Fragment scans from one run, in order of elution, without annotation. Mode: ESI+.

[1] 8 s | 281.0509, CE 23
	58.960[34%]
	112.987[33%]
	125.004[40%]
	135.844[37%]
	137.993[38%]
	223.081[38%]
	281.052[100%]

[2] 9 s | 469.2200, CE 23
	101.876[51%]
	135.919[55%]
	156.123[54%]
	167.825[45%]
	173.192[43%]
	469.219[100%]

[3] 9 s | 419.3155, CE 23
	68.943[87%]
	83.872[98%]
	91.997[88%]
	114.099[87%]
	254.299[81%]
	254.321[85%]
	344.728[100%]
	370.873[92%]
	390.652[85%]
	415.467[83%]

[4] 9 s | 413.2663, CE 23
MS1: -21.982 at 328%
	65.138[17%]
	69.758[18%]
	168.218[19%]
	170.648[16%]
	173.394[16%]
	178.313[20%]
	345.594[17%]
	413.265[100%]

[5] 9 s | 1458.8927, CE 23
	151.051[97%]
	209.134[97%]
	309.144[96%]
	536.101[95%]
	615.681[100%]

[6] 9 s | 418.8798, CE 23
	88.005[98%]
	102.132[100%]
	331.370[88%]
	376.436[96%]
	415.218[86%]

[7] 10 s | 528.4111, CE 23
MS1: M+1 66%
	58.426[82%]
	64.838[91%]
	71.132[100%]
	79.804[75%]
	87.371[74%]
	98.650[86%]
	117.666[87%]
	167.738[84%]
	226.566[97%]
	227.554[96%]
	267.761[93%]

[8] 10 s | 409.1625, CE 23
	96.095[33%]
	157.930[37%]
	287.771[39%]
	318.792[87%]
	347.819[36%]
	409.162[100%]

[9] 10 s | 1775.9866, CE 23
	151.946[91%]
	156.658[93%]
	168.206[88%]
	208.162[86%]
	242.188[87%]
	588.401[87%]
	715.963[88%]
	760.995[87%]
	1348.981[94%]
	1455.203[100%]
	1686.820[100%]

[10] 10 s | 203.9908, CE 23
	87.919[13%]
	148.826[16%]
	203.991[100%]

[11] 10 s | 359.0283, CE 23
	110.116[80%]
	133.009[81%]
	167.034[89%]
	178.873[76%]
	186.121[93%]
	189.109[100%]
	210.844[87%]
	359.029[88%]

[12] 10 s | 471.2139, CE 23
	231.861[20%]
	293.145[21%]
	380.917[23%]
	471.215[100%]

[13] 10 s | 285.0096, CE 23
	147.067[15%]
	158.840[16%]
	203.085[100%]
	211.139[15%]
	218.985[16%]
	236.022[18%]

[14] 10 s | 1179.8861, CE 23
	224.228[82%]
	266.099[76%]
	496.488[76%]
	557.934[87%]
	565.338[83%]
	579.773[78%]
	668.926[83%]
	722.390[100%]
	884.072[98%]

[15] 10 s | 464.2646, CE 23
	107.847[52%]
	117.894[59%]
	182.785[71%]
	202.065[100%]
	231.819[63%]
	439.966[56%]

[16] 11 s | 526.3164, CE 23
	69.082[90%]
	85.049[100%]
	101.121[75%]
	103.102[75%]
	416.118[72%]
	441.437[95%]

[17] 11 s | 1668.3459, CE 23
	180.836[100%]
	204.638[74%]
	245.888[69%]
	317.684[70%]
	337.635[69%]
	447.555[75%]
	779.615[80%]
	897.516[82%]

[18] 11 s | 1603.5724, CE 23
	161.935[71%]
	168.530[86%]
	171.265[75%]
	178.297[78%]
	195.078[82%]
	244.524[77%]
	268.258[82%]
	287.119[82%]
	415.591[95%]
	431.239[100%]
	515.196[91%]
	631.706[100%]
	777.304[99%]

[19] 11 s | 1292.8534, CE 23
	167.850[86%]
	225.825[83%]
	285.180[82%]
	354.841[88%]
	528.282[85%]
	877.744[100%]
	911.407[95%]
	1216.514[91%]

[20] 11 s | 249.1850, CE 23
	52.953[39%]
	88.978[32%]
	170.952[36%]
	175.052[37%]
	200.902[40%]
	232.891[37%]
	249.185[100%]

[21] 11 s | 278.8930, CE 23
	61.941[93%]
	167.191[87%]
	186.236[90%]
	267.745[100%]

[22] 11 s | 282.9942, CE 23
	51.505[100%]
	51.743[89%]
	55.347[100%]
	57.215[94%]
	59.658[89%]
	64.837[93%]
	147.940[92%]

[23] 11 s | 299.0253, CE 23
	90.094[81%]
	124.131[92%]
	136.923[100%]

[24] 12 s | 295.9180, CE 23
	52.224[85%]
	71.431[97%]
	83.580[95%]
	129.264[86%]
	134.317[97%]
	146.803[82%]
	151.365[93%]
	158.776[85%]
	161.699[97%]
	171.694[100%]
	196.713[94%]
	231.833[80%]
	236.740[87%]
	250.843[90%]

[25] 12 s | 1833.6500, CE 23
	164.174[82%]
	186.281[68%]
	241.087[83%]
	292.243[84%]
	316.437[73%]
	369.466[80%]
	624.289[86%]
	831.492[100%]

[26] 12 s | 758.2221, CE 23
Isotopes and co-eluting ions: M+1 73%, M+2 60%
	149.045[8%]
	167.056[12%]
	221.085[15%]
	225.044[11%]
	239.096[13%]
	281.052[30%]
	295.104[10%]
	299.062[100%]
	355.070[44%]
	359.028[38%]
	415.037[49%]
	429.089[67%]
	503.107[45%]
	758.221[7%]

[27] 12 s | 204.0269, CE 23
	56.949[17%]
	72.021[17%]
	78.905[15%]
	163.111[15%]
	202.066[31%]
	204.027[100%]

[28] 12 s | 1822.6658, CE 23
	151.982[69%]
	176.733[86%]
	207.526[77%]
	221.333[82%]
	256.762[82%]
	384.859[88%]
	622.977[100%]
	653.202[81%]
	686.627[90%]
	744.385[84%]
	844.354[78%]

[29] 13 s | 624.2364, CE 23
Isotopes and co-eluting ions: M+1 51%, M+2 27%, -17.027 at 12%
	76.035[74%]
	76.075[65%]
	78.929[81%]
	126.831[63%]
	203.205[60%]
	239.096[100%]
	476.872[71%]

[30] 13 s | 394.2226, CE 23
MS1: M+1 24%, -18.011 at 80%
	60.970[100%]
	191.022[89%]
	281.216[93%]

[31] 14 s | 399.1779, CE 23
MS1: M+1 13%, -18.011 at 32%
	50.653[2%]
	52.233[3%]
	58.451[3%]
	79.698[2%]
	98.594[2%]
	117.677[2%]
	152.212[2%]
	160.408[2%]
	165.383[3%]
	201.327[3%]
	210.753[3%]
	335.117[3%]
	399.178[100%]

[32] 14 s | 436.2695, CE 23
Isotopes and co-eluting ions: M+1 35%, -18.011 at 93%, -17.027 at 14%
	55.128[96%]
	75.793[91%]
	79.330[87%]
	117.018[97%]
	117.818[100%]
	130.823[86%]
	143.590[91%]

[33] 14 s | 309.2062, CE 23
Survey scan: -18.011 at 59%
	106.900[80%]
	218.758[100%]
	228.942[82%]
	300.066[79%]

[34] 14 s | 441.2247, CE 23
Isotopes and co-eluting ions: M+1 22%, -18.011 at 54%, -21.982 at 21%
	80.090[5%]
	85.987[5%]
	298.940[5%]
	334.828[5%]
	339.696[5%]
	433.871[4%]
	441.224[100%]

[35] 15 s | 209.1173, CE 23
	135.080[81%]
	209.117[100%]

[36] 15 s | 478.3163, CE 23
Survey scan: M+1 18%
	66.721[89%]
	74.417[88%]
	74.649[81%]
	77.590[88%]
	86.604[81%]
	137.183[100%]
	185.292[94%]
	469.859[85%]

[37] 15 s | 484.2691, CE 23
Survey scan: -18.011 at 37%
	54.991[48%]
	132.150[44%]
	170.205[56%]
	209.787[46%]
	209.868[41%]
	225.232[42%]
	226.062[48%]
	258.197[44%]
	350.332[46%]
	350.359[52%]
	364.080[48%]
	387.428[46%]
	484.274[100%]

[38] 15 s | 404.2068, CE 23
	50.568[85%]
	52.269[88%]
	85.523[80%]
	85.845[86%]
	89.706[84%]
	176.872[100%]
	303.551[95%]
	306.815[98%]

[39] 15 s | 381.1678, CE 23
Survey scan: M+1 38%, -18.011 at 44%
	53.007[7%]
	69.797[7%]
	70.231[7%]
	76.705[7%]
	79.167[7%]
	90.201[8%]
	92.288[7%]
	117.496[7%]
	136.988[8%]
	140.353[8%]
	141.246[7%]
	145.257[7%]
	271.381[8%]
	381.167[100%]

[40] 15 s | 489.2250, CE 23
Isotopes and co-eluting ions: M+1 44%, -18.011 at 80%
	66.087[9%]
	94.894[8%]
	117.111[8%]
	136.020[9%]
	202.066[15%]
	251.993[8%]
	487.066[9%]
	489.226[100%]

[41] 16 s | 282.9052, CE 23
	53.904[100%]
	95.075[86%]
	136.068[100%]
	229.224[74%]

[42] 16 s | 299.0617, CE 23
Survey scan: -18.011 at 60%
	51.052[87%]
	63.086[85%]
	107.116[79%]
	180.902[83%]
	262.128[69%]
	294.284[95%]
	295.327[76%]
	296.025[79%]
	299.062[100%]

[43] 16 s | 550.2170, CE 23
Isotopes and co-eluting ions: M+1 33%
	60.896[88%]
	62.028[80%]
	67.031[83%]
	495.809[100%]

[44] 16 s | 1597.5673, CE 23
	159.774[81%]
	220.729[82%]
	458.292[100%]
	500.174[79%]
	604.561[87%]
	604.631[85%]
	861.796[89%]

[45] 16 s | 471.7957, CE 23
	316.704[95%]
	465.245[100%]

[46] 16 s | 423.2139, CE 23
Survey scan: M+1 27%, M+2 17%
	113.045[7%]
	134.159[6%]
	198.861[7%]
	249.154[7%]
	260.797[8%]
	298.011[8%]
	423.214[100%]

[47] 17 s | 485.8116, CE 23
	51.652[81%]
	52.513[84%]
	59.142[92%]
	61.138[81%]
	75.526[93%]
	86.247[87%]
	117.150[88%]
	193.159[100%]
	243.457[98%]
	264.560[99%]
	298.469[88%]

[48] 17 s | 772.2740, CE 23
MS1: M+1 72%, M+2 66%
	89.346[91%]
	96.753[85%]
	97.063[94%]
	98.222[73%]
	130.402[100%]
	132.781[88%]
	195.923[87%]
	205.587[86%]
	702.443[88%]

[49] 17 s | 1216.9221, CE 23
	149.872[97%]
	331.794[100%]
	366.031[81%]
	438.031[83%]
	739.578[82%]

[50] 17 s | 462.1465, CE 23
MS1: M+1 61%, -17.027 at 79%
	52.495[74%]
	58.780[79%]
	60.347[79%]
	63.893[79%]
	75.466[79%]
	92.148[100%]
	116.693[82%]
	139.454[95%]
	154.043[83%]
	225.501[80%]

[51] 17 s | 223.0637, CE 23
	57.008[15%]
	111.976[14%]
	119.911[17%]
	223.063[100%]

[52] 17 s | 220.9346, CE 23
	66.037[28%]
	71.009[25%]
	82.102[28%]
	90.977[100%]
	106.143[24%]
	121.129[24%]
	129.955[25%]
	215.074[27%]

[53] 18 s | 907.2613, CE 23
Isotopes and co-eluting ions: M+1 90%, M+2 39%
	118.069[73%]
	200.817[85%]
	214.956[68%]
	256.285[76%]
	281.012[69%]
	351.809[74%]
	375.077[100%]
	397.748[83%]
	572.051[85%]
	681.960[83%]

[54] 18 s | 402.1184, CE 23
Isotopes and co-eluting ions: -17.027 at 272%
	52.910[72%]
	119.083[67%]
	119.089[66%]
	180.204[71%]
	195.778[68%]
	204.026[100%]
	235.940[71%]
	271.196[77%]
	281.185[65%]
	327.129[72%]
	346.895[69%]

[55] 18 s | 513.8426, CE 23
	64.044[88%]
	68.772[89%]
	70.717[89%]
	95.007[100%]

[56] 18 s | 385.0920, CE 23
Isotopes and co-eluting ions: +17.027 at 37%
	54.057[8%]
	58.905[9%]
	116.003[8%]
	216.083[8%]
	385.092[100%]

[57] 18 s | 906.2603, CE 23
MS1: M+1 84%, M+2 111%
	319.661[33%]
	338.833[32%]
	355.070[86%]
	429.089[100%]

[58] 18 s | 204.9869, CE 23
	62.021[16%]
	65.001[13%]
	93.912[14%]
	102.907[14%]
	204.987[100%]

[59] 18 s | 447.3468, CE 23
	55.921[86%]
	65.081[84%]
	94.024[82%]
	116.006[100%]
	229.073[94%]
	358.982[78%]

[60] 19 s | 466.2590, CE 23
	56.959[100%]
	76.895[95%]
	273.006[90%]
	403.052[89%]

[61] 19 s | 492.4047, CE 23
	59.039[95%]
	77.004[87%]
	198.103[92%]
	249.001[80%]
	284.094[95%]
	288.339[100%]
	318.325[99%]
	332.033[86%]
	432.994[97%]

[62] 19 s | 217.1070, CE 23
	151.151[17%]
	155.071[24%]
	160.852[16%]
	166.097[16%]
	217.107[100%]

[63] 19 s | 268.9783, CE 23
	56.444[97%]
	85.565[100%]
	202.892[87%]
	211.909[93%]

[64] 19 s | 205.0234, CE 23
	88.978[18%]
	205.023[100%]

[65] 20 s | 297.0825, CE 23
	59.739[83%]
	62.262[85%]
	78.337[100%]
	99.525[79%]
	112.257[79%]
	115.281[84%]
	154.501[77%]
	162.716[95%]

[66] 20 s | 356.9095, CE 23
	73.047[61%]
	127.904[58%]
	287.007[100%]

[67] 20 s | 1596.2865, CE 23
	169.895[85%]
	195.081[91%]
	231.675[76%]
	337.945[100%]
	554.850[84%]
	1353.841[94%]

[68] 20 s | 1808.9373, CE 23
	150.872[98%]
	179.681[100%]
	271.909[93%]
	320.773[96%]
	425.308[95%]
	442.762[96%]
	699.795[97%]
	897.801[100%]

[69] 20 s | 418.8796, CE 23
	55.768[75%]
	56.252[76%]
	62.379[67%]
	66.792[68%]
	68.674[69%]
	91.231[76%]
	117.619[100%]
	125.020[80%]
	129.316[73%]
	205.311[75%]
	280.408[82%]
	350.893[89%]

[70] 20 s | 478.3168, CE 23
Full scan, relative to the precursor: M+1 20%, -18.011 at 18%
	194.210[90%]
	266.024[100%]
	342.237[94%]
	378.965[84%]
	415.797[80%]
	440.435[80%]
	448.296[81%]

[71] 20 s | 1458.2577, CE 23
	384.355[91%]
	421.748[88%]
	470.933[84%]
	479.652[78%]
	641.689[76%]
	863.434[81%]
	956.619[80%]
	959.375[100%]

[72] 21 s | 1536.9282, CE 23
	453.164[100%]
	571.042[98%]
	679.211[94%]
	925.124[98%]

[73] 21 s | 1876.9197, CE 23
	152.198[83%]
	154.054[85%]
	162.695[85%]
	172.441[78%]
	244.020[92%]
	420.470[90%]
	438.532[80%]
	460.055[83%]
	593.359[81%]
	637.689[77%]
	1231.841[96%]
	1565.638[100%]
	1633.626[98%]

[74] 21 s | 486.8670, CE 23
	132.901[100%]
	242.283[76%]
	333.933[87%]
	365.054[93%]

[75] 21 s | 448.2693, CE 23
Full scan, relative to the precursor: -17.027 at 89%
	57.504[73%]
	64.443[78%]
	65.427[100%]
	70.379[71%]
	142.668[82%]
	188.632[72%]
	194.463[71%]
	228.002[79%]
	320.539[77%]
	350.619[75%]
	404.558[69%]
	439.736[81%]

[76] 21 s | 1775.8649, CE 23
	180.320[86%]
	201.621[88%]
	270.705[88%]
	303.157[82%]
	341.389[78%]
	377.094[80%]
	397.755[99%]
	404.161[84%]
	466.693[90%]
	468.719[83%]
	571.187[82%]
	865.543[86%]
	939.619[88%]
	1503.574[100%]

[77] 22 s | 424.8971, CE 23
	70.965[93%]
	139.111[94%]
	143.040[84%]
	250.117[98%]
	288.152[100%]

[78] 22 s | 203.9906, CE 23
	131.109[17%]
	199.022[16%]
	203.991[100%]

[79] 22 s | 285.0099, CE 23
	86.961[100%]
	116.101[91%]
	213.882[88%]

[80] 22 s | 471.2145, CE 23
	60.061[26%]
	90.069[21%]
	96.094[23%]
	130.854[21%]
	188.096[25%]
	318.854[22%]
	321.779[25%]
	340.219[26%]
	355.719[28%]
	386.864[25%]
	422.510[22%]
	471.214[100%]

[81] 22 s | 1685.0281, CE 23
	150.314[71%]
	202.066[100%]
	302.832[74%]
	354.687[79%]
	396.734[69%]
	398.878[75%]
	411.581[69%]
	470.295[76%]
	667.106[83%]
	729.763[75%]
	893.999[85%]
	1052.037[83%]
	1104.283[73%]
	1212.333[90%]

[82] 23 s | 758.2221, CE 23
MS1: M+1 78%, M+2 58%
	149.045[11%]
	221.085[16%]
	225.044[8%]
	239.095[22%]
	281.051[37%]
	295.103[7%]
	299.062[100%]
	341.018[10%]
	355.070[46%]
	359.029[28%]
	415.036[43%]
	429.088[61%]
	503.108[57%]
	758.225[11%]

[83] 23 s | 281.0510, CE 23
	55.922[42%]
	71.070[38%]
	78.994[47%]
	115.986[43%]
	191.901[46%]
	275.312[45%]
	281.052[100%]

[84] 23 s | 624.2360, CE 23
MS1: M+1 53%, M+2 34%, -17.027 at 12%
	72.038[88%]
	114.882[79%]
	144.183[92%]
	153.919[79%]
	201.845[100%]
	295.102[100%]

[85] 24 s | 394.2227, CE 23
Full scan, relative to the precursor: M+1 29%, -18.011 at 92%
	98.077[92%]
	103.137[82%]
	182.843[70%]
	275.182[100%]

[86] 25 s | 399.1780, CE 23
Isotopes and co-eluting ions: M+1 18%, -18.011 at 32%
	58.954[3%]
	64.077[2%]
	88.978[2%]
	382.007[3%]
	399.178[100%]

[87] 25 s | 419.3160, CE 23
	66.036[92%]
	78.092[91%]
	115.847[93%]
	198.951[100%]
	355.987[95%]

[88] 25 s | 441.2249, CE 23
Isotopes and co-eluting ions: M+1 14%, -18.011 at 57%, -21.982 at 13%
	139.933[4%]
	160.962[4%]
	199.153[4%]
	235.775[5%]
	245.032[4%]
	366.067[4%]
	432.670[4%]
	441.224[100%]

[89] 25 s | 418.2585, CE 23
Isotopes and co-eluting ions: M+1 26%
	53.869[87%]
	59.528[82%]
	65.542[83%]
	75.232[95%]
	79.842[86%]
	88.552[100%]
	96.874[83%]
	110.051[97%]
	282.904[86%]
	285.569[94%]

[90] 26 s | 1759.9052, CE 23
	161.017[94%]
	370.887[95%]
	393.861[87%]
	424.791[91%]
	982.641[95%]
	1184.609[100%]

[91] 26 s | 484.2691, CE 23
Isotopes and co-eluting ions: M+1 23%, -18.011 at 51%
	57.045[51%]
	101.857[52%]
	147.103[49%]
	226.220[50%]
	234.150[50%]
	446.725[52%]
	484.274[100%]

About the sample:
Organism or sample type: Homo sapiens
Acquired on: Thermo Orbitrap Exploris 240
Strain: HFF-hTERT fibroblasts
Treatment: HCMV infection (TB40/E-GFP)
Material: cultured fibroblast cells
Time: 72 hours post infection
This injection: chromatography: Reversed phase; Phenomenex Kinetex C18 (100 x 2.1mm,2.6um); sample source: Primary human fibroblast cells (HFF)
Project: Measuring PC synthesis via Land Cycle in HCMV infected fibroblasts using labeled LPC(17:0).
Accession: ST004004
